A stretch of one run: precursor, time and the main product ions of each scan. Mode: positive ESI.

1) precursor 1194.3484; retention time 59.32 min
MZ <- c(1177.369, 1194.340, 1178.280, 429.120, 1179.381, 1134.103, 728.871, 1047.466, 1135.016, 784.677, 801.449, 1138.831, 874.046, 652.422, 1159.128, 1032.800, 1024.110, 1176.127)
rel <- c(100, 90, 48, 27, 26, 25, 23, 22, 21, 21, 21, 20, 20, 19, 18, 18, 16, 15)

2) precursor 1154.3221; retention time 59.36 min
MZ <- c(128.142, 1152.371, 1138.248, 1152.501, 1139.262, 139.853, 577.076, 253.064, 405.965, 779.669, 115.069, 696.105, 1040.167, 575.660, 346.335, 411.419, 370.272, 454.293)
rel <- c(100, 23, 20, 19, 14, 13, 12, 11, 11, 11, 11, 11, 10, 10, 10, 10, 10, 10)

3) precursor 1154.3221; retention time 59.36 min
MZ <- c(1119.374)
rel <- c(100)

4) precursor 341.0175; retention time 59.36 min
MZ <- c(341.019, 324.988, 91.058, 310.968)
rel <- c(100, 70, 3, 1)

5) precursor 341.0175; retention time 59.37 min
MZ <- c(324.992, 323.231, 295.052, 322.371, 73.075, 281.139, 325.865, 296.224, 267.226, 299.199, 285.160, 326.884, 249.274, 137.071, 211.207)
rel <- c(100, 9, 4, 4, 4, 3, 2, 2, 2, 2, 2, 1, 1, 1, 1)

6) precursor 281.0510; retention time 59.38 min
MZ <- c(263.174, 245.260, 264.069, 123.016, 165.122, 175.155, 221.241, 253.077, 113.043, 264.986, 179.092, 239.219, 235.290, 94.890, 141.113, 267.091, 217.172, 211.152)
rel <- c(100, 20, 12, 9, 8, 7, 7, 6, 5, 5, 5, 5, 4, 4, 4, 4, 4, 4)

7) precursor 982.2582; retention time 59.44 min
MZ <- c(446.140, 445.174, 370.989, 355.027, 372.042, 429.214, 430.135, 342.075, 356.059, 281.982, 267.047, 966.196, 281.100, 341.007, 520.172, 503.206, 519.189, 299.122)
rel <- c(100, 82, 71, 70, 64, 48, 40, 40, 39, 37, 33, 32, 31, 28, 26, 22, 20, 18)

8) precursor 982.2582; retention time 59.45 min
MZ <- c(371.050, 355.141, 445.159, 281.079, 340.981, 429.125, 266.993, 519.210, 964.115, 503.245, 324.983, 250.934, 431.103, 327.086, 282.108, 593.053, 207.045, 297.123)
rel <- c(100, 87, 69, 54, 36, 29, 25, 20, 16, 15, 8, 8, 7, 7, 6, 6, 6, 6)

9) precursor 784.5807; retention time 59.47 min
MZ <- c(725.565, 724.886, 309.247, 601.571, 726.374, 184.009, 643.634, 579.590, 723.744)
rel <- c(100, 18, 16, 14, 4, 3, 2, 2, 1)

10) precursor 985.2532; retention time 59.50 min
MZ <- c(372.166, 281.084, 373.110, 371.158, 447.110, 355.127, 357.081, 445.065, 448.172, 446.148, 282.015, 967.093, 430.236, 521.232, 283.081, 267.034, 356.097, 343.059)
rel <- c(100, 84, 78, 72, 66, 64, 64, 59, 57, 57, 55, 55, 51, 51, 49, 48, 43, 38)

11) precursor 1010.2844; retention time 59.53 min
MZ <- c(445.119, 992.014, 281.047, 992.939, 355.083, 371.186, 803.262, 429.185, 518.982, 713.208, 953.048, 341.085, 784.841, 637.816, 837.242, 828.616, 565.305, 934.666)
rel <- c(100, 91, 91, 89, 83, 82, 80, 75, 66, 63, 53, 43, 39, 38, 37, 32, 30, 29)

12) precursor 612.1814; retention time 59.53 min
MZ <- c(357.068, 355.070, 221.084, 356.071, 285.010, 287.007, 149.045, 299.062, 239.095, 223.081, 301.059, 402.983, 283.263, 286.010, 281.051, 284.267, 225.043, 417.035)
rel <- c(100, 59, 39, 39, 38, 29, 28, 21, 21, 18, 18, 18, 16, 15, 14, 13, 12, 12)

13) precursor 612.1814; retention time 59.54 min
MZ <- c(357.032, 355.056, 594.601, 356.028, 220.991, 595.213, 579.101, 283.194, 281.013, 373.102, 222.997, 295.065, 297.077, 371.191, 222.056, 593.342, 282.086, 284.275)
rel <- c(100, 56, 52, 32, 10, 9, 9, 8, 6, 6, 6, 4, 4, 4, 3, 3, 3, 3)

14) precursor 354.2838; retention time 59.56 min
MZ <- c(103.078, 175.098, 267.011, 337.274, 339.088, 309.236, 285.074, 269.181)
rel <- c(100, 67, 46, 29, 3, 3, 3, 1)

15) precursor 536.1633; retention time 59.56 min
MZ <- c(299.062, 281.051, 149.045, 344.977, 415.037, 167.056, 221.084, 359.029, 225.043, 223.064, 326.966, 341.018, 239.095, 147.066, 355.070, 283.031, 399.006, 324.989)
rel <- c(100, 73, 66, 36, 17, 17, 13, 13, 9, 9, 9, 7, 6, 4, 2, 2, 2, 2)

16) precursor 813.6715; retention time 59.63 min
MZ <- c(183.987, 753.562, 184.983, 795.692, 754.543, 794.767, 309.230, 628.578, 185.963, 629.636, 752.575, 207.924, 726.676, 715.595, 528.398, 630.704, 606.624)
rel <- c(100, 19, 15, 12, 8, 8, 7, 4, 3, 3, 3, 2, 1, 1, 1, 1, 1)

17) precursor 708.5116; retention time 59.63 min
MZ <- c(551.329, 495.267, 607.392, 663.454, 184.073, 439.203, 185.077, 186.077)
rel <- c(100, 72, 55, 11, 11, 5, 3, 1)

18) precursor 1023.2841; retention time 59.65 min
MZ <- c(1005.177, 963.767, 1005.987, 718.606, 861.714, 860.566, 977.609, 781.987, 991.485, 542.010, 653.559, 835.806, 807.614, 966.397, 979.688, 935.841, 721.547, 730.071)
rel <- c(100, 96, 76, 76, 75, 64, 48, 37, 32, 31, 31, 30, 30, 28, 28, 28, 27, 25)

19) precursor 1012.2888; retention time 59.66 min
MZ <- c(956.586, 955.553, 994.938, 900.549, 963.368, 428.960, 994.086, 355.164, 957.392, 357.043, 371.186, 281.116, 389.329, 503.266, 952.964, 950.042, 552.544, 341.184)
rel <- c(100, 28, 14, 12, 10, 8, 8, 6, 4, 4, 4, 3, 3, 3, 3, 2, 2, 2)

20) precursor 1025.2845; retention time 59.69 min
MZ <- c(1007.054, 1007.900, 785.906, 979.805, 354.966, 794.706, 964.988, 860.245, 429.116, 894.792, 712.314, 940.664, 966.638, 829.767, 965.882, 980.828, 989.649, 488.174)
rel <- c(100, 53, 37, 35, 35, 34, 32, 28, 27, 27, 25, 25, 23, 23, 23, 22, 22, 21)

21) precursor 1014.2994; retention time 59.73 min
MZ <- c(965.229, 810.658, 979.424, 505.156, 430.180, 503.240, 355.059, 504.203, 281.035, 429.155, 996.905, 431.080, 958.620, 978.718, 742.645, 949.253, 965.910, 342.090)
rel <- c(100, 59, 51, 44, 40, 39, 37, 34, 32, 32, 28, 20, 16, 14, 14, 14, 13, 11)

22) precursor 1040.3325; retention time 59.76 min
MZ <- c(429.045, 503.114, 355.042, 280.945, 963.124, 445.081, 371.102, 977.340, 340.961, 519.129, 266.977, 1021.924, 947.065, 725.131, 1022.573, 415.099, 325.060, 810.690)
rel <- c(100, 87, 53, 49, 35, 23, 22, 21, 16, 8, 8, 7, 7, 6, 5, 4, 4, 3)

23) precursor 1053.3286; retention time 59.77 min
MZ <- c(355.067, 281.049, 429.168, 1035.943, 1037.191, 787.160, 503.055, 972.789, 995.397, 577.302, 267.018, 461.439, 824.689, 966.800, 639.231, 847.227, 889.219, 784.771)
rel <- c(100, 67, 66, 56, 49, 32, 26, 23, 19, 15, 15, 14, 14, 13, 12, 12, 11, 11)

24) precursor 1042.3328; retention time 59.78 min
MZ <- c(429.066, 505.129, 965.211, 431.104, 355.020, 430.094, 503.114, 280.993, 979.323, 504.109, 357.066, 356.042, 341.020, 371.036, 281.995, 445.128, 342.042, 373.087)
rel <- c(100, 83, 81, 66, 65, 60, 58, 57, 52, 41, 28, 28, 28, 21, 19, 16, 15, 15)

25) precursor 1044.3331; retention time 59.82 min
MZ <- c(967.384, 431.227, 505.330, 429.238, 430.086, 283.166, 433.233, 357.127, 507.151, 966.210, 432.257, 373.313, 372.190, 356.167, 251.964, 341.167, 503.057, 980.509)
rel <- c(100, 52, 52, 51, 41, 36, 35, 33, 32, 29, 25, 24, 23, 23, 22, 21, 20, 19)

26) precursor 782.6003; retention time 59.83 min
MZ <- c(723.549, 393.311, 722.622, 392.332, 641.635, 394.279, 390.323, 764.629, 391.360, 389.338, 599.570, 184.022, 602.655, 763.651, 724.327, 620.680, 365.269, 364.334)
rel <- c(100, 75, 59, 59, 38, 37, 33, 25, 20, 18, 11, 11, 9, 7, 4, 4, 3, 2)

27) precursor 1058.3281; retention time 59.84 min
MZ <- c(1041.097, 980.910, 637.486, 1014.628, 1013.717, 995.932, 650.569, 496.244, 1039.968, 783.830, 414.964, 785.543, 876.786, 371.254, 982.064, 745.736, 507.466, 788.741)
rel <- c(100, 54, 49, 49, 47, 43, 43, 42, 38, 37, 36, 33, 31, 30, 29, 27, 27, 27)

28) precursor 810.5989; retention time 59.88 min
MZ <- c(751.584, 627.576, 750.891, 184.004, 669.676, 752.496, 605.626)
rel <- c(100, 18, 13, 6, 3, 2, 1)

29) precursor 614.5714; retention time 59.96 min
MZ <- c(596.613, 262.188, 357.063, 551.491, 359.107, 597.453, 313.225, 358.039, 569.384, 533.444, 584.630, 301.223, 264.267, 355.119, 579.475, 581.151, 356.095, 284.237)
rel <- c(100, 52, 42, 41, 29, 25, 22, 19, 16, 13, 11, 11, 10, 8, 8, 8, 6, 5)

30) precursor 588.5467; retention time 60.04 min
MZ <- c(570.551, 553.508, 571.509, 262.211, 314.268, 313.204, 315.219, 543.353, 558.594, 525.458, 280.275, 507.454, 528.469, 326.364, 531.486, 515.494, 524.656, 263.041)
rel <- c(100, 62, 59, 57, 22, 18, 18, 10, 9, 7, 6, 6, 6, 5, 4, 4, 4, 4)

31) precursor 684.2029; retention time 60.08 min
MZ <- c(359.029, 355.070, 341.018, 221.085, 429.089, 149.045, 225.043, 285.010, 239.095, 299.062, 281.052, 400.985, 418.996, 167.056, 475.004, 223.064, 295.104, 266.999)
rel <- c(100, 60, 60, 36, 33, 30, 29, 22, 17, 15, 12, 12, 7, 6, 6, 6, 3, 3)

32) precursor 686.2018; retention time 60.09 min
MZ <- c(361.027, 359.029, 343.016, 357.068, 149.045, 341.018, 221.085, 355.070, 360.030, 431.088, 225.043, 356.071, 342.019, 239.095, 285.010, 429.089, 299.062, 223.080)
rel <- c(100, 88, 61, 58, 54, 54, 52, 51, 49, 41, 40, 30, 30, 29, 26, 19, 18, 16)

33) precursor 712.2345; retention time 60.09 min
MZ <- c(266.285, 294.316, 281.052, 415.039, 706.790, 90.087, 118.993, 550.660, 428.398, 187.813, 422.128, 420.079, 134.065)
rel <- c(100, 18, 10, 9, 7, 7, 6, 6, 6, 6, 6, 6, 6)

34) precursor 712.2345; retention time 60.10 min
MZ <- c(593.057, 266.214, 429.098, 694.990, 503.307, 355.128, 667.460, 294.325, 281.111, 693.622, 614.701, 371.110, 652.691, 439.336, 684.663, 653.692, 613.754, 571.621)
rel <- c(100, 90, 82, 59, 43, 24, 21, 18, 14, 14, 12, 12, 11, 11, 10, 10, 9, 9)

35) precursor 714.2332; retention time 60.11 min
MZ <- c(697.394, 266.311, 431.166, 595.241, 696.691, 267.319, 429.130, 594.322, 430.141, 667.963, 695.888, 311.122, 325.108, 283.190, 505.297, 573.471, 407.258, 503.485)
rel <- c(100, 90, 83, 81, 69, 65, 59, 56, 45, 44, 31, 28, 28, 26, 25, 23, 21, 20)

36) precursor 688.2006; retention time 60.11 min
MZ <- c(361.026, 343.016, 357.068, 149.045, 363.024, 362.027, 359.034, 221.084, 360.029, 223.080, 225.044, 431.087, 433.085, 342.018, 344.016, 345.014, 358.069, 227.040)
rel <- c(100, 54, 52, 41, 41, 37, 34, 33, 31, 31, 28, 28, 23, 23, 22, 22, 22, 21)

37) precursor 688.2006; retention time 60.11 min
MZ <- c(431.146, 433.101, 432.121, 430.161, 357.089, 429.133, 343.030, 358.080, 359.141, 356.098, 344.012, 345.034, 342.080, 355.091, 341.095, 670.866, 447.169, 449.121)
rel <- c(100, 83, 61, 28, 20, 16, 16, 9, 9, 8, 8, 7, 7, 6, 6, 5, 3, 3)

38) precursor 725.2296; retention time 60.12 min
MZ <- c(146.982, 579.532, 601.515, 542.484, 164.009, 600.579, 655.541, 535.391, 499.742, 192.989, 228.211, 326.884, 604.919, 295.916, 127.959)
rel <- c(100, 31, 17, 13, 12, 9, 8, 8, 7, 6, 6, 6, 6, 5, 5)

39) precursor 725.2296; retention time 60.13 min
MZ <- c(601.594, 681.673, 364.295, 666.631, 600.603, 682.580, 365.301, 624.446, 579.684, 361.385, 627.667, 680.573, 707.710, 362.365, 679.562, 386.332, 706.660, 602.526)
rel <- c(100, 28, 23, 18, 14, 13, 12, 10, 9, 9, 9, 8, 8, 6, 5, 5, 3, 3)

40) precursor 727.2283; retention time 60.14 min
MZ <- c(683.606, 629.701, 602.635, 684.591, 603.643, 607.727, 364.339, 365.381, 709.660, 667.556, 668.646, 586.619, 708.707, 363.437, 581.634, 585.604, 666.578, 604.738)
rel <- c(100, 78, 60, 58, 32, 32, 23, 15, 13, 11, 10, 9, 9, 8, 8, 7, 6, 6)

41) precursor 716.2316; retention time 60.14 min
MZ <- c(378.346, 575.547, 698.732, 339.373, 364.342, 609.431, 653.494, 697.942, 184.070, 281.063, 353.304, 433.152, 385.018, 404.273, 699.624, 448.321, 358.225, 656.788)
rel <- c(100, 73, 56, 42, 34, 30, 30, 22, 15, 15, 14, 13, 12, 8, 8, 7, 7, 7)

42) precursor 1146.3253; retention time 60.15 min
MZ <- c(1112.417, 1111.621, 355.100, 429.177, 430.240, 504.196, 356.087, 281.123, 446.229, 503.225, 445.033, 1095.995, 1129.031, 617.687, 652.236, 1093.850, 1053.043, 401.105)
rel <- c(100, 33, 30, 25, 22, 20, 19, 15, 13, 12, 10, 9, 9, 7, 6, 6, 6, 6)

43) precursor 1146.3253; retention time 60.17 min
MZ <- c(1111.201, 429.087, 355.115, 503.220, 281.061, 341.078, 371.157, 983.866, 325.066, 1128.215, 984.909, 651.190, 1128.962, 1086.114, 415.077, 811.756, 299.073, 982.615)
rel <- c(100, 41, 29, 18, 14, 11, 10, 10, 7, 7, 7, 5, 4, 4, 4, 4, 4, 4)

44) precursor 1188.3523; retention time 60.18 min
MZ <- c(1171.989, 1170.913, 1132.052, 1047.997, 795.348, 788.948, 1054.038, 968.917, 1155.106, 810.404, 931.680, 1027.955, 758.437, 508.441, 699.582, 848.173, 1144.106, 1061.322)
rel <- c(100, 79, 52, 50, 47, 43, 42, 42, 40, 40, 40, 40, 39, 38, 37, 37, 36, 36)

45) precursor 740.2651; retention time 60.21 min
MZ <- c(146.982, 681.482, 279.269, 535.508, 599.502, 557.490, 95.085, 184.073, 577.518, 164.008, 120.966, 121.101, 135.117, 109.101, 292.296, 609.307, 577.031, 216.263)
rel <- c(100, 65, 35, 19, 13, 10, 10, 10, 9, 8, 7, 5, 5, 4, 4, 4, 4, 3)

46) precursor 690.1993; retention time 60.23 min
MZ <- c(433.135, 432.162, 434.114, 431.167, 435.116, 359.114, 345.053, 357.121, 358.107, 343.054, 430.153, 344.044, 360.121, 346.068, 356.139, 449.195, 429.186, 342.061)
rel <- c(100, 65, 54, 46, 37, 16, 13, 13, 12, 12, 11, 10, 6, 5, 4, 4, 4, 3)

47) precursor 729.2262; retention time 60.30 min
MZ <- c(390.214, 391.352, 711.602, 364.165, 392.301, 669.471, 365.245, 393.305, 670.512, 630.663, 710.567, 339.252, 354.999, 631.737, 366.307, 337.257, 340.251, 356.067)
rel <- c(100, 81, 70, 47, 42, 39, 36, 34, 29, 24, 19, 18, 17, 16, 15, 12, 12, 12)

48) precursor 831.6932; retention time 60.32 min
MZ <- c(184.008, 447.374, 446.378, 813.792, 773.589, 772.684, 386.379, 385.357, 771.681, 690.767, 355.078, 812.866, 788.760, 787.637, 726.289, 649.639, 689.672, 582.189)
rel <- c(100, 20, 19, 15, 7, 6, 5, 4, 4, 3, 3, 2, 2, 2, 2, 2, 1, 1)

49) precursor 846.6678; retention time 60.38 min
MZ <- c(184.073, 705.579, 164.008, 683.597, 120.966, 125.000, 146.981, 803.545, 796.458, 719.847, 632.340, 504.370, 112.993, 185.077, 511.044)
rel <- c(100, 21, 14, 12, 10, 2, 2, 2, 1, 1, 1, 1, 1, 1, 1)

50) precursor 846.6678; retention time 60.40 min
MZ <- c(705.655, 803.574, 661.676, 787.625, 828.737, 184.026, 723.674, 786.634, 801.865, 783.837, 788.710, 562.401, 625.210, 564.205, 663.608, 727.269, 828.098, 605.726)
rel <- c(100, 98, 84, 37, 30, 23, 18, 14, 13, 13, 12, 10, 8, 7, 6, 5, 5, 5)

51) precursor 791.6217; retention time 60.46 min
MZ <- c(184.073, 185.077, 186.078, 650.518, 164.009, 125.000, 120.966, 187.081)
rel <- c(100, 32, 21, 7, 4, 3, 2, 2)

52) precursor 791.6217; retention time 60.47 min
MZ <- c(184.062, 185.038, 186.029, 748.618, 650.569, 747.765, 187.015, 606.641, 773.726, 732.650, 649.560, 507.444, 506.480, 667.688, 731.646, 772.930, 668.669)
rel <- c(100, 35, 25, 13, 9, 5, 3, 3, 3, 3, 2, 2, 1, 1, 1, 1, 1)

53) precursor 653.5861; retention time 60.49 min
MZ <- c(380.273, 356.246, 576.521, 355.248, 379.274, 548.485, 408.354, 636.510, 635.665, 407.276, 264.168, 608.612, 263.175, 590.613, 341.322, 577.302, 575.591, 381.296)
rel <- c(100, 91, 77, 71, 66, 35, 23, 18, 16, 14, 11, 10, 9, 7, 6, 6, 6, 5)

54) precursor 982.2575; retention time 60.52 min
MZ <- c(445.081, 355.024, 371.062, 281.070, 429.050, 341.081, 267.058, 519.109, 250.884, 503.225, 248.991, 521.229, 324.955, 433.276, 593.233, 297.048, 265.021, 504.215)
rel <- c(100, 92, 83, 75, 47, 40, 24, 23, 17, 16, 9, 7, 7, 6, 6, 6, 5, 4)

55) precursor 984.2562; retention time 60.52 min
MZ <- c(445.045, 371.090, 281.033, 429.054, 355.066, 341.035, 372.136, 447.166, 357.104, 430.035, 446.066, 431.084, 373.131, 342.012, 520.270, 356.099, 267.015, 324.958)
rel <- c(100, 92, 91, 87, 86, 70, 69, 52, 51, 50, 50, 46, 44, 42, 40, 36, 32, 26)

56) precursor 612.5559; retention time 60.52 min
MZ <- c(595.485, 577.545, 313.242, 339.263, 357.032, 264.259, 355.093, 356.053, 341.311, 596.148, 311.190, 594.001, 578.467, 340.024, 567.427, 579.158)
rel <- c(100, 91, 74, 60, 7, 6, 5, 4, 4, 3, 2, 2, 2, 2, 1, 1)

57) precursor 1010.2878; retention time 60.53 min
MZ <- c(355.112, 371.172, 341.205, 445.167, 429.209, 281.215, 728.285, 519.195, 267.001, 503.182, 324.970, 415.104, 992.047, 699.746, 403.286, 950.122, 679.577, 819.750)
rel <- c(100, 95, 80, 79, 41, 35, 26, 26, 17, 14, 13, 13, 12, 12, 11, 11, 11, 10)

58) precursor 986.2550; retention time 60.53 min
MZ <- c(373.097, 446.235, 447.144, 281.117, 445.144, 431.083, 371.125, 357.075, 449.154, 355.008, 372.031, 448.160, 824.536, 429.182, 432.112, 341.116, 266.959, 375.186)
rel <- c(100, 83, 82, 79, 76, 69, 67, 65, 62, 60, 48, 46, 43, 43, 40, 39, 37, 34)

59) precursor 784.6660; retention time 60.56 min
MZ <- c(726.624, 184.075, 767.743, 725.592, 602.591, 644.661, 727.808, 601.554, 605.697, 642.685, 687.691, 580.737, 643.804, 768.692, 603.562)
rel <- c(100, 76, 27, 27, 13, 6, 3, 3, 2, 2, 1, 1, 1, 1, 1)

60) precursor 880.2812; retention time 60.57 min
MZ <- c(237.079, 238.080, 239.076, 311.098, 163.061, 223.064, 313.095, 299.063, 184.073, 312.100, 225.046, 181.072)
rel <- c(100, 25, 22, 6, 5, 3, 2, 1, 1, 1, 1, 1)

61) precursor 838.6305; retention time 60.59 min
MZ <- c(183.974, 653.573, 778.596, 779.605, 780.620, 791.590, 756.610, 654.583, 652.702, 777.609, 820.745, 761.656, 184.811, 697.659, 651.563, 655.654, 524.440, 819.732)
rel <- c(100, 84, 49, 22, 14, 8, 8, 7, 5, 4, 4, 4, 4, 4, 2, 2, 2, 2)

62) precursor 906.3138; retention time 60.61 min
MZ <- c(829.200, 429.080, 824.789, 355.012, 887.688, 888.850, 846.560, 821.689, 842.666, 845.549, 341.035, 506.419, 810.438, 847.683, 504.276, 870.707, 505.295, 889.728)
rel <- c(100, 90, 60, 46, 38, 34, 27, 26, 23, 23, 22, 18, 18, 16, 14, 13, 12, 11)

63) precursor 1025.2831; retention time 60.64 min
MZ <- c(1007.042, 995.445, 694.903, 713.034, 967.864, 943.479, 806.959, 563.161, 750.776, 681.423, 323.297, 416.822, 638.223, 448.170, 809.860, 670.958, 665.412, 949.560)
rel <- c(100, 83, 77, 67, 58, 48, 48, 42, 35, 33, 33, 31, 30, 24, 23, 22, 21, 21)

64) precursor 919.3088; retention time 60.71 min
MZ <- c(834.741, 861.682, 757.654, 901.125, 837.745, 734.769, 832.801, 901.781, 859.579, 800.670, 785.772, 860.831, 851.719, 427.294, 683.552, 576.654, 341.704, 586.543)
rel <- c(100, 42, 34, 24, 24, 20, 17, 14, 14, 13, 13, 10, 10, 10, 10, 8, 8, 8)

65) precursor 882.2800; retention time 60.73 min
MZ <- c(237.079, 239.076, 238.080, 240.077, 305.980, 184.073, 163.061, 312.101, 795.482, 313.094, 241.071, 311.097, 223.063, 225.059, 165.056, 445.126, 357.768, 337.728)
rel <- c(100, 57, 43, 10, 8, 4, 4, 4, 3, 3, 3, 3, 3, 2, 2, 2, 2, 2)

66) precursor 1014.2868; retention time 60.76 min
MZ <- c(969.389, 281.784, 433.242, 357.073, 520.252, 521.242, 953.966, 946.717, 432.185, 855.829, 375.659, 995.939, 431.247, 446.219, 970.217, 982.695, 843.555, 784.489)
rel <- c(100, 80, 72, 72, 60, 56, 54, 54, 48, 44, 44, 44, 44, 43, 40, 39, 37, 34)

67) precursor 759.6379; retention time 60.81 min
MZ <- c(184.048, 661.634, 741.713, 618.666, 700.558, 491.346, 463.272, 639.730, 185.016, 392.303, 699.739, 391.290, 393.343, 504.169, 617.593, 281.123, 430.208, 635.684)
rel <- c(100, 18, 18, 15, 4, 3, 3, 3, 3, 3, 3, 3, 2, 2, 2, 2, 1, 1)

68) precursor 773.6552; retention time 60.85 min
MZ <- c(184.042, 755.740, 632.626, 773.666, 713.611, 185.047, 649.638, 731.652, 714.519, 631.723, 730.612)
rel <- c(100, 18, 16, 5, 2, 2, 2, 2, 2, 1, 1)

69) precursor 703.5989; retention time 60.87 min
MZ <- c(184.073, 340.293, 339.289, 365.264, 314.279, 364.261, 125.000, 266.285, 313.273, 316.252, 267.288)
rel <- c(100, 15, 15, 3, 2, 2, 2, 2, 2, 1, 1)

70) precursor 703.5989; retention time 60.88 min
MZ <- c(364.260, 365.247, 685.599, 183.994, 339.234, 340.265, 391.351, 390.344, 686.695, 314.333, 643.557, 605.638, 645.585, 313.307, 366.134, 562.578, 392.306, 393.319)
rel <- c(100, 85, 66, 65, 29, 29, 16, 13, 5, 5, 4, 4, 3, 3, 3, 3, 3, 3)

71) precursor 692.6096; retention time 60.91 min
MZ <- c(647.616, 546.553, 674.672, 551.661, 549.563, 675.556, 409.375, 577.554, 353.312, 184.084, 629.808, 657.668, 656.682, 673.847, 529.579, 342.413, 646.781, 383.329)
rel <- c(100, 86, 84, 83, 78, 58, 54, 40, 39, 39, 36, 24, 22, 21, 20, 17, 16, 16)

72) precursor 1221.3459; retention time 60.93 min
MZ <- c(1187.007, 445.340, 355.257, 341.885, 810.443, 1187.887, 652.957, 505.130, 341.041, 504.163, 343.164, 446.215, 503.382, 429.198, 502.002, 371.086, 324.824, 1164.856)
rel <- c(100, 18, 15, 15, 12, 12, 10, 10, 10, 9, 9, 8, 8, 7, 6, 4, 4, 3)

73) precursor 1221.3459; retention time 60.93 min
MZ <- c(1186.153, 503.158, 341.162, 1170.288, 430.160, 429.210, 977.753, 787.611, 504.217, 371.070, 1178.060, 354.942, 784.979, 282.120, 371.692, 1184.795)
rel <- c(100, 41, 17, 16, 15, 14, 12, 11, 10, 10, 7, 6, 5, 5, 5, 3)

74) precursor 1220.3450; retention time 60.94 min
MZ <- c(1185.331, 429.138, 355.087, 503.180, 1203.461, 281.056, 1184.188, 1027.688, 724.056, 870.046, 1188.939, 1202.283, 823.500, 341.224, 519.260, 1169.276, 445.076, 369.277)
rel <- c(100, 53, 40, 21, 21, 19, 19, 13, 10, 9, 9, 9, 8, 7, 6, 6, 5, 4)

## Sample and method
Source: Mus musculus
Instrument: LTQ Orbitrap Velos Pro
Time: 7 days
Treatment: mock inoculation (PBS)
Method: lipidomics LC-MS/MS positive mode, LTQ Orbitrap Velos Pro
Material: lung
Project: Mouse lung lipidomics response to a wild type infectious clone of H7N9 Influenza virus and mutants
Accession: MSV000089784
